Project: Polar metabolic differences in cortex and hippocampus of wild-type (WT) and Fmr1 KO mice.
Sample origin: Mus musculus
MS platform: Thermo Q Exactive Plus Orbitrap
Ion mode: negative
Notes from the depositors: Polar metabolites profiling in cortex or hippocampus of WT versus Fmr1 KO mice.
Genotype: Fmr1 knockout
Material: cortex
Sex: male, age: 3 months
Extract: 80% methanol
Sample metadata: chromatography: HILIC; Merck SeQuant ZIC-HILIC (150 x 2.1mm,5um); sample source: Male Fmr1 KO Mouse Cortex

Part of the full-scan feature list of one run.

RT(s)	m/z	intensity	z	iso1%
9	94.979	1.4e6	-	-
11	102.055	6.2e5	-	-
15	106.040	1.5e6	-	-
15	132.056	4.5e5	1	6
21	76.969	5.2e5	-	-
25	106.040	2.9e6	-	-
25	107.035	8.3e5	1	4
25	83.024	6.2e5	-	-
25	145.051	4.1e5	1	10
27	132.056	5.1e5	-	-
28	107.035	6.2e5	-	-
37	89.023	1.3e6	-	-
39	107.035	5.9e5	-	-
44	107.035	7.7e5	-	-
44	83.024	5.7e5	-	-
44	132.056	5.5e5	-	-
46	76.969	5.3e5	-	-
47	89.023	1.4e6	-	-
47	102.055	5.9e5	-	-
55	76.969	5.2e5	-	-
56	83.024	5.1e5	-	-
61	106.040	3.2e6	-	-
61	83.024	8.3e5	-	-
61	132.056	6.2e5	1	8
61	145.051	4.9e5	-	-
61	91.029	3.7e5	1	6
63	107.035	7.5e5	-	-
65	76.969	5.0e5	-	-
72	132.056	3.5e5	-	-
74	107.035	5.2e5	-	-
77	106.040	2.1e6	-	-
77	94.979	1.3e6	-	-
77	83.024	5.6e5	-	-
77	76.969	4.8e5	-	-
81	94.979	1.1e6	-	-
85	834.531	3.7e6	1	53
85	885.551	1.7e6	1	50
85	806.547	3.8e5	1	52
85	857.520	3.5e5	1	53
87	416.761	1.1e6	2	51
87	102.055	6.2e5	-	-
87	83.024	5.8e5	-	-
87	788.547	5.6e5	1	45
88	106.040	2.4e6	-	-
91	771.932	9.6e5	2	80
91	374.245	1.7e6	1	24
91	303.233	3.4e5	1	22
93	938.485	3.8e5	2	79
94	106.040	3.2e6	1	5
94	107.035	1.1e6	-	-
94	83.024	9.0e5	-	-
94	132.056	7.1e5	-	-
94	109.039	6.8e5	-	-
94	145.051	4.8e5	-	-
94	91.029	3.9e5	-	-
95	101.943	6.3e5	-	-
96	265.148	2.2e6	1	13
97	917.481	3.0e7	2	94
97	916.473	2.5e6	2	101
97	931.496	2.0e6	2	103
97	101.944	1.5e6	-	-
97	102.000	1.4e6	-	-
97	311.169	1.1e6	-	-
97	297.153	5.2e5	1	18
97	611.317	4.7e5	3	88
97	101.998	4.4e5	-	-
98	903.465	4.7e5	2	94
100	599.321	4.1e5	1	35
102	252.073	4.5e5	1	10
103	199.170	1.6e6	1	14
103	619.289	4.8e5	1	31
106	185.154	3.8e5	1	15
107	171.138	6.5e5	1	12
107	333.207	4.2e5	1	21
107	351.218	8.0e5	1	23
109	76.969	4.3e5	-	-
110	157.122	1.1e7	1	10
111	722.353	7.9e5	3	104
114	259.112	7.3e5	1	11
116	143.107	1.2e6	1	11
116	353.234	3.7e5	1	22
117	163.076	5.1e5	-	-
117	242.176	5.4e5	1	18
120	129.091	7.3e5	1	9
120	514.285	5.1e5	1	29
122	708.350	2.2e7	3	107
122	717.693	3.3e6	3	108
122	707.678	1.6e6	3	104
122	78.744	1.2e6	-	-
122	285.126	7.0e5	1	17
122	78.743	3.6e5	-	-
122	78.818	3.5e5	-	-
122	614.537	2.2e6	2	40
122	614.287	1.9e6	2	80
122	625.040	8.7e5	2	40
122	624.789	7.3e5	2	99
122	621.294	5.3e5	2	78
122	610.792	4.6e5	2	72
123	604.035	2.8e6	1	6
123	603.785	2.4e6	2	81
123	115.075	1.9e6	1	6
123	237.124	1.2e6	1	12
123	604.537	1.0e6	-	-
123	805.382	7.5e5	3	115
123	621.545	6.5e5	1	8
123	611.043	4.9e5	2	40
123	819.386	4.7e5	-	-
123	820.055	4.1e5	-	-
130	76.969	4.0e5	-	-
132	166.053	8.8e5	-	-
135	89.023	1.5e6	-	-
135	76.969	4.1e5	-	-
138	213.963	4.1e5	1	9
139	106.040	2.8e6	-	-
139	132.056	5.7e5	-	-
139	145.051	3.6e5	-	-
142	166.053	8.8e5	-	-
143	94.979	1.1e6	-	-
143	76.969	4.3e5	-	-
154	106.040	2.4e6	-	-
154	107.035	1.0e6	-	-
164	106.040	3.3e6	-	-
164	107.035	1.2e6	-	-
164	132.056	7.5e5	-	-
164	109.039	5.7e5	-	-
164	83.024	5.7e5	-	-
164	145.051	5.2e5	-	-
164	131.035	3.6e5	-	-
164	91.029	3.5e5	-	-
165	102.055	6.9e5	-	-
174	94.979	1.1e6	-	-
175	166.053	8.1e5	-	-
178	83.024	5.4e5	-	-
180	708.684	4.1e5	1	14
184	121.040	2.7e6	1	7
185	125.034	1.1e6	1	7
185	166.053	8.1e5	-	-
185	83.024	4.7e5	-	-
185	121.028	4.1e5	1	9
190	132.056	5.5e5	-	-
190	83.024	5.1e5	-	-
191	112.050	1.4e6	-	-
191	166.053	8.6e5	-	-
191	121.028	4.0e5	-	-
200	94.979	1.1e6	-	-
201	106.040	3.2e6	1	6
201	107.035	1.3e6	1	5
201	132.056	7.3e5	1	8
201	91.029	3.6e5	-	-
203	76.969	4.0e5	-	-
204	83.024	6.9e5	-	-
209	121.040	5.6e5	-	-
209	111.019	4.6e5	-	-
209	132.056	4.2e5	-	-
214	166.053	8.2e5	-	-
214	76.969	4.1e5	-	-
216	94.979	1.1e6	-	-
219	111.019	8.7e5	-	-
222	106.040	2.6e6	-	-
222	83.024	5.3e5	-	-
222	145.051	3.6e5	-	-
225	111.019	1.0e6	-	-
225	157.122	8.0e5	-	-
227	135.049	7.2e5	-	-
229	121.040	3.5e5	-	-
230	102.055	6.3e5	-	-
233	106.040	2.1e6	-	-
236	157.122	8.0e5	-	-
236	191.082	5.5e5	1	11
239	111.019	1.0e6	1	5
240	76.969	4.0e5	-	-
245	112.050	1.3e6	-	-
246	192.033	1.0e6	1	7
246	135.043	9.4e5	-	-
246	134.041	3.7e5	-	-
246	302.066	3.7e5	1	13
248	107.035	1.1e6	-	-
248	94.979	1.1e6	-	-
248	541.173	5.5e6	1	23
248	540.176	1.3e6	-	-
250	134.046	4.8e7	1	6
250	533.187	3.3e6	1	23
250	266.090	1.1e6	1	12
252	485.201	3.8e5	-	-
253	112.050	1.1e6	-	-
253	288.072	7.3e5	-	-
253	87.007	6.3e5	-	-
253	109.040	4.1e5	-	-
253	217.119	3.5e5	-	-
255	102.055	5.7e5	-	-
256	134.050	5.5e5	-	-
258	456.131	5.6e5	1	19
260	218.103	8.5e6	1	10
262	189.033	1.7e6	1	8
262	88.039	3.8e5	-	-
263	155.045	5.7e5	-	-
265	87.007	1.3e6	1	4
268	249.055	6.6e5	1	11
272	94.979	1.0e6	-	-
273	106.040	1.5e6	-	-
